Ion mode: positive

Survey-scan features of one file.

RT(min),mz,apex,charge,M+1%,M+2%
0.28,141.959,1.4e2,-,-,-
0.44,158.960,6.7e1,-,-,-
0.58,158.963,7.3e1,-,-,-
0.70,182.962,3.4e2,-,-,-
0.70,413.884,1.3e2,-,-,-
0.70,114.990,1.3e2,-,-,-
0.70,224.989,1.3e2,-,-,-
0.70,642.872,1.1e2,-,-,-
0.70,639.875,1.1e2,-,-,-
0.70,184.963,1.1e2,-,-,-
0.70,268.949,1.1e2,-,-,-
0.70,151.037,1.0e2,-,-,-
0.70,669.835,9.6e1,-,-,-
0.70,129.036,7.9e1,-,-,-
0.70,414.881,7.1e1,-,-,-
0.71,110.000,7.3e2,-,-,-
0.71,223.987,3.6e2,-,-,-
0.71,111.011,2.6e2,-,-,-
0.71,213.915,2.1e2,-,-,-
0.71,200.973,2.1e2,-,-,-
0.71,254.941,1.9e2,-,-,-
0.71,640.883,1.6e2,-,-,-
0.71,114.988,1.4e2,1,16,-
0.71,382.926,1.1e2,-,-,-
0.71,299.903,9.3e1,-,-,-
0.71,384.926,8.2e1,-,-,-
0.71,231.926,7.2e1,-,-,-
0.71,444.829,6.8e1,-,-,-
0.71,383.930,6.6e1,-,-,-
0.72,140.962,2.6e2,-,-,-
0.72,112.007,2.4e2,-,-,-
0.72,255.942,6.7e1,-,-,-
0.73,128.021,1.1e2,-,-,-
0.73,112.968,8.1e1,-,-,-
0.77,526.754,4.2e2,-,-,-
0.77,274.873,2.8e2,-,-,-
0.77,694.679,1.3e2,-,-,-
0.77,1116.480,1.2e2,-,-,-
0.77,864.593,1.1e2,-,-,-
0.77,780.628,1.1e2,-,-,-
0.77,1032.518,1.0e2,-,-,-
0.77,1031.518,7.2e1,-,-,-
0.77,1452.324,6.6e1,-,-,-
0.78,442.794,3.2e2,-,-,-
0.78,528.751,2.1e2,-,-,-
0.78,880.572,1.6e2,-,-,-
0.78,964.531,1.5e2,-,-,-
0.78,778.636,1.5e2,-,-,-
0.78,610.709,1.2e2,-,-,-
0.78,1132.446,1.2e2,-,-,-
0.78,946.551,1.2e2,-,-,-
0.78,444.792,1.1e2,-,-,-
0.78,190.914,1.1e2,-,-,-
0.78,1130.463,1.0e2,-,-,-
0.78,1216.410,9.2e1,-,-,-
0.78,1038.489,8.7e1,-,-,-
0.78,612.714,7.5e1,-,-,-
0.78,1047.498,6.5e1,-,-,-
0.79,290.842,3.1e3,-,-,-
0.79,542.723,1.4e3,-,-,-
0.79,458.764,1.2e3,-,-,-
0.79,292.845,1.0e3,1,5,11
0.79,544.724,8.0e2,-,-,-
0.79,208.885,6.0e2,-,-,-
0.79,460.764,5.4e2,-,-,-
0.79,124.923,2.1e2,-,-,-
0.79,794.610,2.1e2,-,-,-
0.79,878.569,1.8e2,-,-,-
0.79,546.725,1.8e2,-,-,-
0.79,358.839,9.6e1,-,-,-
0.79,954.517,9.0e1,-,-,-
0.79,1050.471,8.5e1,-,-,-
0.79,207.892,7.9e1,-,-,-
0.79,376.805,7.8e1,-,-,-
0.79,1168.432,7.6e1,-,-,-
0.79,1118.468,7.2e1,-,-,-
0.79,998.516,6.9e1,-,-,-
0.79,950.541,6.2e1,-,-,-
0.79,1000.505,6.2e1,-,-,-
0.79,1282.396,6.1e1,-,-,-
0.79,1125.457,5.9e1,-,-,-
0.80,206.878,1.8e3,-,-,-
0.80,122.922,1.1e3,-,-,-
0.80,632.649,2.5e2,-,-,-
0.80,796.599,1.7e2,-,-,-
0.80,718.613,1.6e2,-,-,-
0.80,1198.428,8.1e1,-,-,-
0.80,214.845,9.1e1,-,-,-
0.81,212.849,4.7e2,-,-,-
0.82,185.032,4.7e2,-,-,-
0.82,484.707,1.6e2,-,-,-
0.82,105.111,8.7e1,-,-,-
0.83,446.757,1.8e2,-,-,-
0.83,305.135,1.2e2,-,-,-
0.84,147.076,2.5e2,-,-,-
0.85,148.059,5.0e2,-,-,-
0.85,258.111,1.4e2,-,-,-
0.85,186.019,8.3e1,-,-,-
0.85,104.069,8.2e1,-,-,-
0.85,130.047,3.9e2,-,-,-
0.85,102.054,1.2e2,-,-,-
0.87,219.025,1.7e2,-,-,-
0.90,455.112,4.4e2,1,22,-
0.90,138.053,3.0e2,-,-,-
0.91,295.065,5.8e1,-,-,-
0.92,263.015,4.6e2,-,-,-
0.92,116.069,3.3e2,-,-,-
0.94,543.126,8.8e2,-,-,-
0.94,382.079,6.9e2,-,-,-
0.94,335.063,3.6e2,1,16,-
0.94,145.051,2.0e2,-,-,-
0.94,505.172,1.7e2,-,-,-
0.94,545.130,1.3e2,-,-,-
0.94,685.236,1.2e2,-,-,-
0.94,523.182,1.1e2,-,-,-
0.94,867.242,1.0e2,-,-,-
0.94,541.132,8.4e1,-,-,-
0.94,326.111,8.0e1,-,-,-
0.95,349.074,1.1e2,-,-,-
0.95,261.039,8.7e1,-,-,-
0.95,476.158,8.1e1,-,-,-
0.96,348.066,6.9e2,-,-,-
0.96,383.081,5.1e2,-,-,-
0.96,723.188,3.2e2,1,29,-
0.96,127.037,2.7e2,-,-,-
0.96,276.119,2.3e2,-,-,-
0.96,484.112,1.1e2,-,-,-
0.96,396.032,9.4e1,-,-,-
0.96,739.158,9.2e1,1,33,-
0.96,837.125,6.2e1,-,-,-
0.97,275.994,7.1e1,-,-,-
1.00,104.107,1.2e2,-,-,-
1.00,517.004,8.7e1,-,-,-
1.29,118.086,1.0e2,-,-,-
1.29,381.081,9.0e1,-,-,-
1.30,348.066,7.7e2,-,-,-
1.30,349.075,1.4e2,-,-,-
1.35,185.009,7.6e1,-,-,-
1.42,133.032,8.5e1,1,14,-
1.43,150.060,1.3e2,-,-,-
1.47,462.979,1.1e2,-,-,-
1.48,169.012,2.5e2,-,-,-
1.48,242.990,1.5e2,-,-,-
1.48,449.973,9.2e1,-,-,-
1.48,125.023,7.3e1,-,-,-
1.48,113.023,6.4e1,-,-,-
1.48,222.063,6.4e1,-,-,-
1.48,141.018,6.2e1,-,-,-
1.49,322.083,7.7e1,2,22,-
1.50,393.981,2.0e2,-,-,-
1.50,129.018,1.8e2,-,-,-
1.50,437.974,1.6e2,-,-,-
1.50,438.979,1.5e2,-,-,-
1.51,139.002,1.7e2,-,-,-
1.51,409.016,7.1e1,-,-,-
1.71,165.054,2.0e2,-,-,-
1.72,123.043,2.1e2,1,9,-
1.80,141.958,6.9e1,-,-,-
1.82,322.083,2.0e2,-,-,-
1.83,330.064,6.5e1,-,-,-
1.84,113.036,7.9e1,-,-,-
1.89,182.079,5.0e2,-,-,-
1.89,307.076,3.3e2,1,26,-
1.89,165.052,3.2e2,-,-,-
1.89,613.154,2.6e2,1,29,-
1.89,136.075,2.0e2,-,-,-
1.89,484.115,1.1e2,-,-,-
1.89,147.045,8.8e1,-,-,-
1.89,123.046,7.5e1,-,-,-
1.89,355.078,7.1e1,-,-,-
1.89,307.079,2.8e2,1,31,-
1.89,101.024,1.4e2,-,-,-
1.90,289.971,7.7e1,-,-,-
1.95,348.072,1.9e2,1,15,-
1.97,132.100,3.0e2,1,12,-
1.98,136.061,2.6e2,-,-,-
1.99,136.063,2.7e2,-,-,-
1.99,269.108,2.6e2,-,-,-
2.16,229.153,9.0e1,-,-,-
2.19,261.147,7.2e1,-,-,-
2.20,158.965,6.6e1,-,-,-
2.33,158.962,8.1e1,-,-,-
2.37,113.965,6.0e1,-,-,-
2.56,167.089,1.1e2,-,-,-
2.56,121.084,8.5e1,-,-,-
2.61,158.963,7.6e1,-,-,-
2.65,141.959,6.1e1,-,-,-
2.65,384.115,6.0e1,-,-,-
2.93,474.171,3.3e2,-,-,-
3.15,448.190,3.4e2,1,24,-
3.21,205.096,1.8e2,-,-,-
3.21,189.073,8.2e1,-,-,-
3.27,561.239,1.2e2,-,-,-
3.36,231.170,9.5e1,-,-,-
3.61,563.128,6.7e1,-,-,-
3.62,581.140,3.1e3,1,29,8
3.62,580.138,8.4e1,-,-,-
3.68,158.965,9.2e1,-,-,-
3.81,582.148,2.6e3,1,24,5
3.81,563.137,1.8e2,-,-,-
